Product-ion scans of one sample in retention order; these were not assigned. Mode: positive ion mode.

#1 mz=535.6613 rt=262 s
80.055 18
87.045 14
89.061 49
90.064 3
102.068 63
111.072 7
113.060 4
115.075 4
117.091 5
124.081 37
131.070 5
133.086 100
134.089 7
146.093 9
155.098 5
159.101 3
177.112 32
221.137 5

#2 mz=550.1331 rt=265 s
80.074 19
87.065 12
89.082 52
102.092 62
111.099 9
113.086 4
115.102 4
117.119 5
124.110 42
131.101 5
133.118 100
134.121 7
146.128 10
155.135 5
159.138 3
177.154 31
178.157 3
221.190 4

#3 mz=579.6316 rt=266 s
80.094 17
87.087 9
89.104 51
102.117 66
111.126 6
113.114 4
115.130 4
117.147 4
124.140 41
131.133 6
133.150 100
134.153 6
146.163 12
155.173 6
159.178 3
175.180 3
177.197 36
221.244 5

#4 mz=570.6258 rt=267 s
80.094 13
87.086 9
89.103 46
102.116 45
111.125 5
117.147 4
124.140 37
131.133 7
133.150 100
134.154 7
144.145 4
146.163 13
155.173 6
168.186 4
177.197 34
178.200 5
199.222 4
221.244 8

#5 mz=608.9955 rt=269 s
80.093 12
87.086 9
89.103 40
102.117 55
111.126 5
117.147 6
124.140 41
131.133 6
133.150 100
134.153 7
146.163 12
155.173 8
175.180 4
177.197 41
178.201 3
180.188 9
221.244 7
303.314 3

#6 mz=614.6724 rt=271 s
80.093 10
87.086 11
89.103 39
102.117 38
111.125 4
117.147 4
124.140 36
131.133 6
133.150 100
134.153 5
144.146 5
146.163 13
155.173 8
177.197 43
180.188 12
199.220 5
221.244 9
265.289 4

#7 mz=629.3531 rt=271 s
80.094 11
87.086 10
89.103 37
102.117 39
111.126 4
117.147 4
124.140 34
131.132 5
133.150 100
134.153 6
144.145 4
146.163 16
155.173 11
168.187 4
177.197 43
178.200 4
199.219 6
221.243 10

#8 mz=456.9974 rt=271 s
80.093 21
87.086 13
89.103 69
90.106 6
102.116 78
111.125 12
115.131 6
117.146 4
124.140 36
131.133 6
133.150 100
134.152 8
155.174 4
177.196 27
180.187 5
196.177 6
221.242 7
240.227 4

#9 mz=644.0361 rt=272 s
80.093 7
87.086 8
89.103 36
102.116 40
111.126 4
117.147 6
124.140 34
131.133 5
133.150 100
134.154 6
144.146 5
146.163 16
155.173 10
168.187 5
177.197 44
178.200 3
199.220 6
221.244 10

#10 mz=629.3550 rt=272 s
80.093 9
87.087 8
89.103 40
102.117 41
111.126 6
117.147 5
124.140 30
131.133 7
133.150 100
134.154 5
144.145 5
146.163 14
155.173 10
168.187 4
175.180 4
177.197 41
199.220 5
221.244 10

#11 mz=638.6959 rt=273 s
80.094 15
87.086 9
89.103 39
102.117 49
111.126 4
113.114 4
117.147 5
124.140 40
131.133 6
133.150 100
134.153 6
146.163 12
155.173 8
168.186 4
177.197 39
180.187 4
199.221 4
221.244 8

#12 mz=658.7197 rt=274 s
80.093 9
87.086 8
89.103 36
102.117 37
111.126 4
124.140 37
131.132 5
133.150 100
134.154 5
144.145 6
146.163 15
155.173 12
166.169 4
175.180 4
177.197 45
178.200 4
199.220 7
221.244 16

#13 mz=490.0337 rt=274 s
80.093 22
87.087 12
89.103 60
102.116 66
111.126 7
113.114 3
115.130 3
117.147 5
124.140 33
131.132 5
133.150 100
134.154 6
139.118 3
146.163 9
161.143 3
174.156 5
177.197 27
221.244 4

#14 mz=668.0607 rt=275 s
80.094 12
87.087 10
89.104 37
102.117 51
111.126 4
117.148 6
124.140 38
131.133 5
133.150 100
134.154 5
146.164 16
155.173 11
168.187 4
175.180 4
177.197 45
178.200 4
199.220 6
221.244 12

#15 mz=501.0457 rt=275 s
80.094 18
87.087 17
89.103 71
102.117 74
111.125 10
115.131 4
124.140 28
131.131 5
133.150 100
134.153 8
146.163 8
152.133 5
155.173 4
177.197 30
178.202 5
180.188 6
196.179 5
221.245 7

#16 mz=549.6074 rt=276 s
89.103 3
102.117 3
133.150 6
177.196 3
299.320 48
300.328 100
301.331 19
302.335 3
424.463 10
425.471 20
426.477 7
549.608 34

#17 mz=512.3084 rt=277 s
80.093 19
87.087 10
89.103 56
102.117 73
111.126 7
113.114 6
115.130 5
117.147 10
124.140 32
131.132 8
133.150 100
134.154 8
146.164 12
152.132 5
174.154 6
177.197 32
180.189 5
221.245 10

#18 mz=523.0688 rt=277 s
80.094 17
87.086 11
89.103 59
102.117 56
111.126 8
117.147 6
124.140 35
131.132 5
133.150 100
134.154 5
144.145 4
146.164 12
155.172 6
168.185 4
174.155 5
177.197 27
196.180 4
221.243 7

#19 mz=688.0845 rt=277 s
80.093 7
87.086 7
89.103 40
102.117 36
124.140 38
131.133 7
133.150 100
134.154 10
144.145 18
146.164 18
155.174 10
166.169 10
168.185 7
177.197 54
178.200 6
188.193 6
199.220 10
221.244 18

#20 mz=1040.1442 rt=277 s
87.087 9
89.103 24
124.140 11
131.133 8
133.150 100
134.154 7
144.146 11
146.163 9
155.173 12
166.169 11
175.180 12
177.197 68
188.193 8
199.220 11
219.227 7
221.244 24
265.291 10
1040.140 11

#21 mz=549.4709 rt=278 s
80.074 2
87.065 2
89.082 11
102.092 13
124.110 8
133.117 20
146.128 3
177.154 8
221.191 2
299.247 45
300.255 100
301.261 35
302.264 4
424.360 9
425.368 16
426.377 42
427.380 8
549.475 28

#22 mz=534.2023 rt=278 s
80.074 21
87.066 9
89.081 51
102.092 61
111.099 5
117.118 8
124.110 39
133.118 100
134.120 6
144.112 5
146.128 11
155.136 5
168.143 7
174.114 5
177.154 37
180.144 6
196.133 6
221.191 4

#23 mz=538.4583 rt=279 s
80.074 9
87.065 10
89.081 43
102.092 44
111.099 8
117.119 5
124.110 41
131.104 6
133.117 100
146.128 12
155.134 6
168.146 5
175.135 7
177.154 36
178.158 5
180.144 8
221.190 7
525.414 5

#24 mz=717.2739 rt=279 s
80.075 7
87.065 8
89.081 34
102.092 26
124.110 32
133.118 100
134.121 7
144.111 21
146.128 21
155.135 15
166.129 16
177.154 55
180.146 7
188.147 9
199.171 8
221.190 22
232.182 8
265.227 6

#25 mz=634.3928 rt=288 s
89.060 37
102.067 19
115.074 100
116.079 9
124.080 15
133.085 67
144.074 12
146.092 12
166.088 11
168.101 10
177.112 37
180.102 34
202.084 10
221.136 10
287.143 10
293.182 10
315.166 21
331.162 14

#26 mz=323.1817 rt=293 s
97.029 13
105.070 15
119.089 15
123.120 14
133.099 19
162.095 14
164.074 19
164.107 14
177.085 15
180.106 19
182.124 15
183.114 18
205.096 14
235.104 14
258.171 15
263.086 19
280.099 20
323.182 100

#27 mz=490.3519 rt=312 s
121.064 26
159.113 24
161.132 29
165.090 24
168.101 54
173.131 34
175.145 26
185.130 31
189.162 30
192.101 49
201.162 28
255.209 37
273.220 48
383.291 37
412.322 42
430.331 100
472.340 40
490.358 66

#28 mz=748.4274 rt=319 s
126.091 3
133.085 3
152.069 4
180.101 100
181.104 13
303.167 3
305.183 12
306.188 3
331.164 43
332.167 7
455.266 3
456.248 86
457.251 20
458.253 5

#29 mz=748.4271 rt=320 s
126.092 2
133.086 2
152.070 5
168.102 2
180.101 100
181.104 11
303.169 4
305.184 10
306.189 3
331.164 31
332.167 6
456.247 75
457.250 20
458.253 3

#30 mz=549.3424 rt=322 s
120.080 2
124.076 2
132.080 3
134.096 15
150.092 2
180.102 100
181.104 12
257.164 36
258.167 7
299.174 4
300.179 5
305.185 4
424.257 4
547.358 4

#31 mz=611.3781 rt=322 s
89.059 3
102.064 5
126.090 5
133.085 8
166.090 3
168.100 6
177.092 5
177.111 5
180.101 23
194.117 100
195.121 19
202.082 4
293.188 6
303.167 3
313.151 4
319.200 35
320.202 7
375.124 3

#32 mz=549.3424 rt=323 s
126.091 2
132.080 3
133.086 3
134.096 14
135.098 2
150.090 2
180.101 100
181.104 9
257.164 34
258.166 7
299.173 4
300.182 5
305.181 3
424.256 3
547.358 3

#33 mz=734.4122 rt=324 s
124.080 5
126.090 7
133.085 11
150.055 6
162.091 4
166.088 4
177.111 8
180.101 100
181.105 18
221.134 4
293.182 4
305.182 8
306.189 7
317.148 38
318.151 7
442.232 79
443.233 19
444.236 9

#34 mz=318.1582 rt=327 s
110.096 7
120.079 8
121.089 12
138.091 7
152.037 7
162.059 7
162.093 10
169.104 7
180.065 8
180.101 100
181.103 11
188.037 10
204.034 14
206.048 77
207.052 13
222.043 11
224.058 45
242.067 10

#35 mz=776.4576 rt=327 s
180.101 100
181.104 10
303.168 5
305.184 11
359.195 21
360.197 5
484.279 84
485.281 24
486.285 5

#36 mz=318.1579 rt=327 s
120.079 10
121.087 6
134.027 6
134.096 7
137.060 6
138.090 10
173.129 11
180.101 100
181.103 19
188.038 12
196.063 6
204.032 6
206.048 63
217.159 6
222.043 7
224.058 40
242.072 8
295.136 6

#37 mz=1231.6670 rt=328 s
155.070 4
180.100 3
331.132 6
349.142 9
367.152 7
385.141 3
456.215 15
457.222 4
466.236 3
510.226 46
511.228 17
633.296 7
635.310 100
636.312 44
637.315 8
939.488 3
1229.653 6
1231.666 86

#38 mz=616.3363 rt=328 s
148.072 11
180.101 42
181.104 5
202.083 61
203.086 3
283.174 2
313.149 3
315.167 100
316.169 9
327.166 27
331.130 5
349.141 7
367.153 5
456.214 4
510.226 6

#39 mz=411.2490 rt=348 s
93.071 5
95.083 8
109.099 6
119.084 7
145.101 8
149.131 7
155.071 7
171.116 5
173.131 8
215.178 5
253.192 7
265.144 6
309.255 7
310.258 8
355.266 6
356.262 8
395.294 8
411.249 100

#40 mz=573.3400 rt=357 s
146.057 22
148.073 23
168.100 4
185.156 5
202.083 100
203.087 12
269.161 4
281.160 12
282.164 5
313.149 5
315.166 89
316.170 17
323.170 4
327.166 36
328.168 8
448.256 5
449.259 4
573.339 28

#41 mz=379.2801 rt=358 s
99.042 13
129.068 14
143.084 14
145.101 19
155.069 25
157.101 20
159.116 19
169.099 14
171.115 15
172.117 16
200.161 15
251.174 21
284.288 18
301.217 15
349.142 13
377.266 25
377.358 17
379.280 100

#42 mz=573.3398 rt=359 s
146.057 16
148.072 20
168.101 7
180.101 3
185.151 3
202.083 100
203.086 10
269.164 7
281.160 13
283.176 4
313.150 5
315.167 80
316.170 17
323.171 4
327.166 34
328.169 8
448.253 6
573.340 33

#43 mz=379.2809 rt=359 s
95.051 17
108.091 16
119.084 24
133.097 26
134.099 16
145.100 20
147.116 15
155.071 21
167.096 17
171.115 16
185.133 18
199.145 17
215.177 18
251.183 16
284.294 28
359.283 33
377.263 32
379.281 100

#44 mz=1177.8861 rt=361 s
339.268 10
340.270 3
357.280 100
357.897 2
358.282 45
359.284 5
375.289 34
376.292 8
393.299 3
767.580 4
768.584 2
785.593 26
786.596 15
787.597 3

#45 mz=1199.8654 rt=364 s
155.069 4
413.265 7
415.281 100
416.284 24
417.288 3
433.291 8
434.296 2
807.572 17
808.576 11
809.576 3

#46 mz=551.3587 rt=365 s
126.091 3
136.112 22
180.102 100
181.104 10
259.179 14
260.183 3
305.185 4
426.273 5

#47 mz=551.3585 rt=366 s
124.075 2
126.091 3
136.112 24
137.115 2
180.102 100
181.105 10
259.179 13
260.182 3
301.189 2
305.184 3
426.273 4

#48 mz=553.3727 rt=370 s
126.091 3
136.112 23
180.101 100
181.104 12
182.107 2
259.180 6
260.181 3
261.193 3
305.184 5
426.271 3

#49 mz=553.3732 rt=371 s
126.091 5
133.086 4
136.111 24
137.115 5
180.101 100
181.104 13
259.179 8
260.182 3
265.179 2
305.184 4
426.273 3

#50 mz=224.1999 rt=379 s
91.054 21
94.063 18
95.083 23
98.974 29
107.065 12
109.066 22
109.100 26
112.075 16
123.116 22
126.054 18
126.089 18
138.091 13
147.118 12
150.129 16
152.105 18
168.139 29
182.154 17
224.198 100

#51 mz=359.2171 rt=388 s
93.069 32
97.064 34
105.071 51
109.101 36
120.089 35
122.103 29
123.043 55
135.115 52
149.136 34
159.116 41
161.133 27
169.096 28
173.093 31
201.159 39
207.136 38
215.176 34
301.250 27
359.219 100

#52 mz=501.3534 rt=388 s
133.082 4
133.103 6
135.080 6
148.087 5
173.130 6
180.099 5
189.162 5
190.171 4
203.178 4
205.160 4
261.182 4
313.273 6
314.277 6
335.252 6
337.275 5
357.238 5
499.371 42
501.355 100

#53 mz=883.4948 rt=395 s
155.068 2
180.101 38
181.104 6
273.123 3
287.138 10
288.140 2
299.138 100
300.141 22
301.146 4
305.184 18
306.189 3
421.287 3
464.212 3
466.228 2
565.300 2
591.316 68
592.319 25
593.319 6

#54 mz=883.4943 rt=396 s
155.066 2
180.101 30
181.105 4
273.123 2
287.138 9
299.138 100
300.140 19
301.142 2
305.185 16
306.187 3
466.235 3
487.372 2
591.315 63
592.318 27
593.319 8

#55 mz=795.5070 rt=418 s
177.114 2
227.199 10
228.204 6
309.276 2
359.292 4
365.316 2
367.333 2
383.330 6
384.333 2
385.343 6
399.286 2
401.340 7
402.342 3
419.350 4
433.264 3
451.267 2
792.554 2
795.506 100

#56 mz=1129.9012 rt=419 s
149.132 4
163.148 3
169.122 3
177.163 3
191.179 3
195.137 4
209.153 3
223.168 3
237.184 2
245.225 3
249.184 3
263.200 3
323.272 6
341.283 17
342.286 3
359.295 100
360.297 33
361.299 4

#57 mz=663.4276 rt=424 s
133.086 1
177.113 1
180.103 1
227.200 2
228.203 2
229.205 1
257.164 1
258.169 1
309.277 2
310.283 1
333.239 1
335.253 1
351.249 1
661.432 1
663.428 100

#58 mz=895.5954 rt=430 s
89.060 2
133.085 2
134.089 1
155.068 1
177.114 2
188.100 1
221.144 1
309.277 9
310.281 7
311.282 2
325.272 9
326.275 2
397.272 1
523.336 8
524.339 2
857.606 1
891.638 1
895.595 100

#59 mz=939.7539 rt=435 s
339.220 18
340.224 3
357.231 23
358.234 4
375.241 5
639.488 100
640.490 34
641.493 7

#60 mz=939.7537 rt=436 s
339.220 19
340.223 3
357.231 27
358.234 5
375.241 5
639.488 100
640.490 32
641.492 7

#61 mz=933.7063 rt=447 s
337.204 11
338.208 2
355.215 19
356.218 4
373.225 4
635.456 100
636.459 40
637.462 9

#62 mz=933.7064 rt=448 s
337.204 11
355.215 21
356.217 4
373.226 5
635.457 100
636.458 40
637.460 9

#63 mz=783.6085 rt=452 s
133.085 2
281.246 5
321.238 7
337.205 2
355.214 3
471.344 10
472.349 3
483.306 3
483.343 4
483.371 6
484.342 3
485.359 100
486.362 35
487.364 5
780.438 4
780.942 3
781.446 2

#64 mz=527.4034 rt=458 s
98.974 13
133.086 11
151.073 5
168.119 7
177.117 10
189.121 77
198.126 100
207.132 8
283.179 5
321.277 6
327.198 6
358.263 66
358.762 35
359.265 13
359.767 6
377.235 21
378.236 6
525.288 33

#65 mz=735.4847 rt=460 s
89.059 2
133.086 3
177.112 2
255.230 5
256.235 4
257.238 2
269.247 5
287.238 2
305.247 36
306.249 9
349.272 2
361.269 2
394.233 2
394.330 3
399.245 2
719.495 1
720.502 1
735.486 100

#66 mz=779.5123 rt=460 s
89.058 4
95.086 2
121.101 3
133.085 6
177.111 7
255.230 6
256.234 7
269.247 14
287.237 4
305.247 56
306.250 16
361.271 2
377.227 2
439.280 15
440.283 4
471.343 3
776.523 3
779.512 100

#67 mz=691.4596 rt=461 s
89.061 2
95.086 1
107.085 1
133.084 4
177.110 2
255.231 4
256.235 4
257.235 1
269.246 2
305.246 30
306.250 8
307.258 2
353.266 3
354.264 2
361.270 7
362.275 2
377.263 3
691.460 100

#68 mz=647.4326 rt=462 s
121.099 1
133.086 2
177.055 1
255.230 2
256.235 2
257.236 1
269.247 2
305.245 19
306.249 3
307.223 1
307.262 2
315.165 1
335.255 4
419.217 1
644.713 2
645.048 2
645.389 1
647.433 100

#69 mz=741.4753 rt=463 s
95.086 2
177.112 2
180.101 2
267.225 2
269.250 2
305.245 2
306.249 4
307.257 2
335.249 2
339.286 2
403.280 5
404.285 3
413.301 2
427.280 5
738.458 5
738.955 4
739.466 5
741.474 100

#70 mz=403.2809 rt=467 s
95.051 9
95.087 8
109.098 8
151.075 48
152.080 9
189.124 9
191.107 11
199.092 12
205.150 10
214.960 10
255.103 9
267.162 23
303.178 11
343.160 12
357.246 10
379.241 10
401.266 10
403.280 100

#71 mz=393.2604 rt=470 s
86.096 5
95.049 8
95.089 11
98.067 5
100.080 6
135.044 13
135.114 8
147.112 7
159.118 6
163.146 7
264.077 6
285.174 6
303.191 8
317.175 6
333.236 14
334.240 9
391.280 6
393.261 100

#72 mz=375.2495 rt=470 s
91.057 12
95.086 21
111.081 11
113.060 18
121.098 14
124.121 10
134.107 10
151.149 10
159.119 10
179.142 19
181.125 10
219.187 11
235.180 11
245.226 12
293.242 13
317.176 19
335.180 13
375.249 100

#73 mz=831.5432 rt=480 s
89.060 2
117.090 1
133.085 2
144.078 1
166.089 1
177.112 1
180.102 1
188.102 1
269.245 7
270.249 2
283.261 14
284.267 3
307.261 5
308.265 5
309.268 2
401.267 1
827.589 1
831.543 100

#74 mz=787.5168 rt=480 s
89.061 1
133.086 2
166.087 1
177.111 1
269.246 11
270.250 2
283.262 9
284.263 2
307.263 4
308.265 5
309.269 2
401.264 8
402.268 5
403.274 1
405.297 5
406.300 1
407.301 1
787.518 100

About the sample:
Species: Homo sapiens
Mass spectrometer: maXis (Bruker Daltonics maXis series)
Preparation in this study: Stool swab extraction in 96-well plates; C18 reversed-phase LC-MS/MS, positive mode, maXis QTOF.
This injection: material: human stool; dose: dilution factor 2
Project: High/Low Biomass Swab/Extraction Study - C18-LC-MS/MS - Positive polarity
